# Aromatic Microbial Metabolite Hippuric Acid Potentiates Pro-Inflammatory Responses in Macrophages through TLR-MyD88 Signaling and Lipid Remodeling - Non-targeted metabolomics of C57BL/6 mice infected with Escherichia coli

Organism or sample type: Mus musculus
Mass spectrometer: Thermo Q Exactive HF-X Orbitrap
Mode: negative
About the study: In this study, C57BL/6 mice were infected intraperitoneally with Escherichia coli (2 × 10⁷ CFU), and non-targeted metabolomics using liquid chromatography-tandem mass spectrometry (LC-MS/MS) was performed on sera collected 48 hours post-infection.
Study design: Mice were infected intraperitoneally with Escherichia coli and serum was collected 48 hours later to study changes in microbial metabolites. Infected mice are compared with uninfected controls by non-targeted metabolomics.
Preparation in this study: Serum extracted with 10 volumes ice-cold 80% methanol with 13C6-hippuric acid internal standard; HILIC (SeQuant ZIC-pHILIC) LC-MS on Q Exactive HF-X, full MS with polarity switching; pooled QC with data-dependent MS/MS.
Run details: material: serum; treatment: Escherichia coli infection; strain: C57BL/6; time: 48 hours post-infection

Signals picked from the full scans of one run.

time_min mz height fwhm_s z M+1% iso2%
20.66 87.0452 1.1e6 7 - - -
20.70 112.9856 1.8e6 8 - - -
20.72 219.1756 3.5e6 9 - - -
20.72 121.0295 1.9e6 9 - - -
20.72 89.0245 7.9e5 7 - - -
20.72 128.0353 4.6e5 105 - - -
20.74 91.0221 2.2e6 12 - - -
20.76 75.0088 1.4e6 22 - - -
20.78 138.0197 2.8e6 9 - - -
20.78 112.9856 2.0e6 7 - - -
20.78 85.0295 3.9e5 22 - - -
20.78 320.8958 2.1e5 155 - - -
20.84 89.0245 7.6e5 6 - - -
20.91 91.0221 2.1e6 8 - - -
20.93 157.1234 2.2e6 15 - - -
20.93 76.9701 5.0e5 37 - - -
20.95 138.0197 2.8e6 8 - - -
20.97 84.0091 1.6e6 15 - - -
20.97 101.0608 1.5e6 15 - - -
20.97 87.0452 1.2e6 17 - - -
20.99 121.0295 1.7e6 15 - - -
20.99 171.1392 1.4e6 23 - - -
20.99 89.0245 7.5e5 9 1 4 -
20.99 73.0295 6.7e5 68 1 4 -
21.03 85.0295 4.7e5 17 - - -
21.05 143.1077 2.2e6 23 - - -
21.05 112.9856 2.1e6 16 - - -
21.05 163.1129 9.4e5 23 - - -
21.07 138.0197 2.9e6 7 - - -
21.14 185.1548 2.9e5 134 - - -
21.18 121.0295 1.8e6 28 - - -
21.18 84.0091 1.6e6 28 - - -
21.20 219.1756 3.5e6 28 - - -
21.20 76.9701 4.5e5 5 - - -
21.22 157.1234 2.2e6 55 - - -
21.22 116.9286 1.4e6 16 - - -
21.22 89.0245 8.0e5 17 - - -
21.22 194.9060 7.2e5 8 - - -
21.22 85.0295 5.3e5 10 - - -
21.28 87.0452 1.4e6 20 - - -
